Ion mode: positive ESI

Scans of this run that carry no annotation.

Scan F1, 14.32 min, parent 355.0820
strong (>30%): 250.9742 73.0499 267.0069 268.0152 116.0569 252.9499
medium (5-30%): 88.0224 268.9846 222.9408 77.0067

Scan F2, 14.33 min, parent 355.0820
strong (>30%): 267.0078 73.0505 250.9750
medium (5-30%): 252.9530 88.0292 222.9440 251.0043 268.0060 270.9872 88.0828

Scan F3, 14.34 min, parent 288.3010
strong (>30%): 88.0802 106.0917 288.2976 70.0692
medium (5-30%): 102.0971 203.0462 85.1044 270.2797 77.0411 89.0847

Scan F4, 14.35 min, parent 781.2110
strong (>30%): 781.2106
weak (<5%): 563.4300

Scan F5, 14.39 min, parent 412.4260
strong (>30%): 230.2558
medium (5-30%): 212.2447 231.2590 227.2091
weak (<5%): 213.2480 95.0895 226.2232 394.4165 232.2585 109.1073

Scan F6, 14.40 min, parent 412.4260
strong (>30%): 230.2561
medium (5-30%): 212.2454 231.2592 227.2091
weak (<5%): 213.2465 394.4163 95.0907 226.2264 109.1083 228.2130

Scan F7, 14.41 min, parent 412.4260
strong (>30%): 230.2560 212.2450
medium (5-30%): 231.2593 227.2085
weak (<5%): 213.2483 394.4154 95.0895 226.2251 85.1056 228.2136

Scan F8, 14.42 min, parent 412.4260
strong (>30%): 230.2558
medium (5-30%): 212.2451 231.2582 227.2077
weak (<5%): 213.2490 95.0896 394.4162 226.2240 228.2116 232.2623

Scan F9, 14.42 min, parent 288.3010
strong (>30%): 88.0805 288.2992 106.0905 70.0686
medium (5-30%): 270.2883 102.0978 107.0949 250.9820 147.0108 89.0759

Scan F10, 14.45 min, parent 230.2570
strong (>30%): 148.0934
medium (5-30%): 107.0668 149.0857 118.9949 104.0536 149.0747 149.0965 122.0644 95.0804 213.0688

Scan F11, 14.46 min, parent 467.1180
strong (>30%): 467.1184
medium (5-30%): 298.3173 278.1008
weak (<5%): 240.2476 230.2578 109.1084 420.1570 393.0313 420.3110 195.0140

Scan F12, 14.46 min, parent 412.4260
strong (>30%): 230.2558
medium (5-30%): 212.2440 231.2586 227.2095
weak (<5%): 213.2486 394.4149 95.0901 228.2122 226.2273 85.1049

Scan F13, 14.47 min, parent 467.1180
strong (>30%): 467.1160
weak (<5%): 343.3032 199.1716 381.1929 298.3214 299.3154 159.0097 423.4548 239.1118 166.9767

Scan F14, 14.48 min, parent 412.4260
strong (>30%): 230.2565
medium (5-30%): 212.2455 231.2590 227.2085
weak (<5%): 213.2467 226.2248 95.0908 394.4175 395.4169 116.0564

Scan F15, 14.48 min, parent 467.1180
strong (>30%): 467.1167
medium (5-30%): 298.3229
weak (<5%): 362.1948 93.0726 277.9941 270.0183 229.1222 200.1149 380.3309 197.0860

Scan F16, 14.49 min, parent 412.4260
strong (>30%): 230.2567
medium (5-30%): 212.2448 227.2089 231.2600
weak (<5%): 95.0903 394.4193 213.2463 71.0891 228.2101 226.2264

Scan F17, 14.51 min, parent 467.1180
strong (>30%): 467.1168
weak (<5%): 97.1049 181.0851 413.5035 118.0719 121.1041 248.0285 111.1209 310.0671 420.1681

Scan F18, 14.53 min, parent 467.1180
strong (>30%): 467.1163
medium (5-30%): 403.2482 298.3201 116.1090 129.0751 161.1322 294.9842 161.0458 285.3140 115.0608

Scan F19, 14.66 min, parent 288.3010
strong (>30%): 288.2975 88.0804 106.0924 70.0703
medium (5-30%): 244.2641 89.0836 192.9871 205.0300 144.0838 102.0925

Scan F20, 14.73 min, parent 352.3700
strong (>30%): 352.3680
medium (5-30%): 86.1005
weak (<5%): 156.1446 140.1125 87.1036 142.1283 170.1609 84.0834 73.0512 127.1020

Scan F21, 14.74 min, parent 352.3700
strong (>30%): 352.3685
medium (5-30%): 86.1006
weak (<5%): 156.1443 142.1288 140.1133 87.1046 84.0862 112.0813 170.1592 69.0745

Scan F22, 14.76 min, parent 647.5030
strong (>30%): 225.0986 81.0743 187.0826 95.0902 121.1063 109.1060 107.0899 227.1146 93.0734 183.0873

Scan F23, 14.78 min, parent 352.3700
strong (>30%): 352.3683
medium (5-30%): 86.1011
weak (<5%): 156.1462 142.1280 140.1120 184.1791 105.9614 84.0842 87.1072 112.0813

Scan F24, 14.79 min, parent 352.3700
strong (>30%): 352.3682 86.1011
weak (<5%): 87.1043 112.0828 156.1410 142.1278 170.1575 198.1942 84.0836 81.0763

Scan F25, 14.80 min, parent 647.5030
strong (>30%): 225.0993 81.0746 95.0898 187.0820 121.1060 107.0901 93.0746 109.1055 105.0744
medium (5-30%): 227.1140

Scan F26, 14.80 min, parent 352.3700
strong (>30%): 352.3688
medium (5-30%): 86.1004
weak (<5%): 112.0780 181.1656 142.1302 97.0470 250.9734 156.1429 270.0775 170.1579

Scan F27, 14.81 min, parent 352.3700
strong (>30%): 352.3682
medium (5-30%): 86.1007
weak (<5%): 156.1459 140.1133 210.1824 270.0667 84.0839 95.0851 253.0366 100.0675

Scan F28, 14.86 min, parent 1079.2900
strong (>30%): 1079.2911
weak (<5%): 1077.2836

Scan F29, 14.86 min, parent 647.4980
strong (>30%): 81.0739 225.0992 95.0896 121.1060 187.0834 107.0894 109.1059 93.0742 227.1134
medium (5-30%): 119.0893

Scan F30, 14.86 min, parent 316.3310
strong (>30%): 88.0810 106.0886 316.3302 70.0687
medium (5-30%): 298.3138 102.0972 303.1121 232.0889 223.1063 104.0635
